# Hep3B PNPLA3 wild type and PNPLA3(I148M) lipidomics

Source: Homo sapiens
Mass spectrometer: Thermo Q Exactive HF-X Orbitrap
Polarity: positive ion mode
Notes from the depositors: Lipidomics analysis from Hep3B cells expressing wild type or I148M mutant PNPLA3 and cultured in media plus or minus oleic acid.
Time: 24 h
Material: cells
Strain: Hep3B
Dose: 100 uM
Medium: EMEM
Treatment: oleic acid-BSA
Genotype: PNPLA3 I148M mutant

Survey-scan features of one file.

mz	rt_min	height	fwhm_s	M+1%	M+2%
245.2118	20.88	1.2e6	4	-	-
452.3937	20.88	9.7e5	9	-	-
681.5806	20.89	6.1e6	4	42	-
1891.6633	20.89	5.5e6	5	127	93
1879.6633	20.89	4.7e6	5	148	104
1036.8888	20.89	3.8e6	5	-	-
1917.6786	20.89	3.6e6	4	162	98
949.7605	20.89	1.7e6	8	-	-
862.7851	20.91	6.1e6	5	44	-
1816.6318	20.91	6.1e6	6	55	-
959.8021	20.91	5.6e6	8	80	31
690.6179	20.91	4.5e6	4	-	-
589.5185	20.91	2.3e6	7	-	-
937.7624	20.91	2.3e6	5	86	-
1011.8787	20.91	2.3e6	4	-	-
976.7802	20.91	2.2e6	10	-	-
627.5344	20.91	2.1e6	6	-	-
975.7763	20.91	1.9e6	12	-	-
683.6081	20.92	5.1e6	23	-	-
972.8574	20.92	3.4e6	5	75	-
655.5656	20.92	3.3e6	9	-	-
937.8217	20.92	2.4e6	10	-	-
874.7881	20.92	1.3e6	13	-	-
1589.4157	20.92	1.2e6	6	-	-
424.3624	20.92	9.1e5	8	-	-
666.6007	20.94	2.1e6	17	-	-
496.4206	20.94	1.3e6	7	-	-
1807.5724	20.94	1.2e6	13	-	-
891.7170	20.95	4.3e6	4	-	-
1769.5589	20.95	3.5e6	4	-	-
898.6365	20.95	3.3e6	5	-	-
274.2736	20.95	2.4e6	12	-	-
570.4572	20.95	2.2e6	11	-	-
1768.5598	20.95	2.0e6	4	-	-
222.6999	20.95	1.9e6	4	-	-
313.3209	20.95	1.6e6	18	-	-
222.9509	20.95	1.3e6	4	-	-
556.4415	20.95	1.3e6	13	-	-
713.6547	20.95	1.2e6	8	-	-
702.5362	20.95	1.2e6	12	-	-
760.6724	20.95	9.7e5	13	-	-
911.7448	20.97	5.2e6	6	56	-
891.9020	20.97	3.4e6	4	-	-
1742.5432	20.97	2.2e6	4	107	-
883.0960	20.97	2.1e6	5	-	-
1590.4210	20.97	2.1e6	5	-	-
216.1962	20.97	1.2e6	5	-	-
701.5828	20.97	1.2e6	12	-	-
663.6389	20.97	1.2e6	7	-	-
600.4668	20.97	1.1e6	9	-	-
746.5620	20.97	1.0e6	8	-	-
716.6328	20.98	4.7e6	5	51	-
865.9018	20.98	2.4e6	4	-	-
872.2765	20.98	2.4e6	4	-	-
857.4184	20.98	2.3e6	5	-	-
684.6107	20.98	2.2e6	20	-	-
873.2967	20.98	1.6e6	4	-	-
1565.4069	20.98	1.2e6	5	-	-
313.1433	20.98	7.4e5	5	-	-
920.8266	21.00	7.5e6	5	57	27
885.7302	21.00	4.0e6	5	67	-
563.5026	21.00	3.5e6	8	47	-
687.6306	21.00	2.7e6	20	-	-
1717.5299	21.00	2.1e6	4	-	-
580.5375	21.00	1.5e6	5	-	-
708.6015	21.00	1.4e6	4	-	-
653.5489	21.00	8.8e5	6	-	-
1685.5530	21.01	4.5e6	4	148	-
718.6448	21.01	2.9e6	17	-	-
1062.9030	21.01	2.9e6	5	81	-
707.6003	21.01	1.7e6	7	-	-
1048.9219	21.01	1.3e6	5	-	-
1016.2798	21.01	1.3e6	4	-	-
384.3255	21.01	1.1e6	10	-	-
512.4152	21.01	9.5e5	10	-	-
217.1044	21.01	8.7e5	8	-	-
234.0968	21.01	6.5e5	4	-	-
894.8122	21.03	3.3e6	4	49	-
1027.8088	21.03	2.3e6	5	76	-
729.6565	21.03	2.2e6	15	-	-
859.7156	21.03	1.7e6	5	-	-
658.5951	21.03	1.6e6	17	-	-
1943.6944	21.03	1.6e6	4	109	100
967.8791	21.03	1.5e6	8	-	-
537.4870	21.03	1.3e6	4	-	-
997.6083	21.03	1.2e6	5	-	-
964.9083	21.03	1.2e6	14	-	-
600.6071	21.03	9.6e5	4	-	-
745.6559	21.04	6.3e6	17	-	-
933.7870	21.04	5.1e6	5	62	-
723.6010	21.04	3.9e6	12	45	-
663.4528	21.04	2.0e6	20	-	-
419.3149	21.04	1.8e6	6	-	-
971.9439	21.04	1.7e6	4	-	-
759.6717	21.04	1.6e6	17	-	-
700.6065	21.04	1.5e6	16	-	-
1892.6660	21.04	1.5e6	4	-	-
1970.7130	21.04	1.3e6	4	-	-
630.6182	21.04	1.3e6	5	-	-
760.5829	21.04	1.2e6	9	-	-
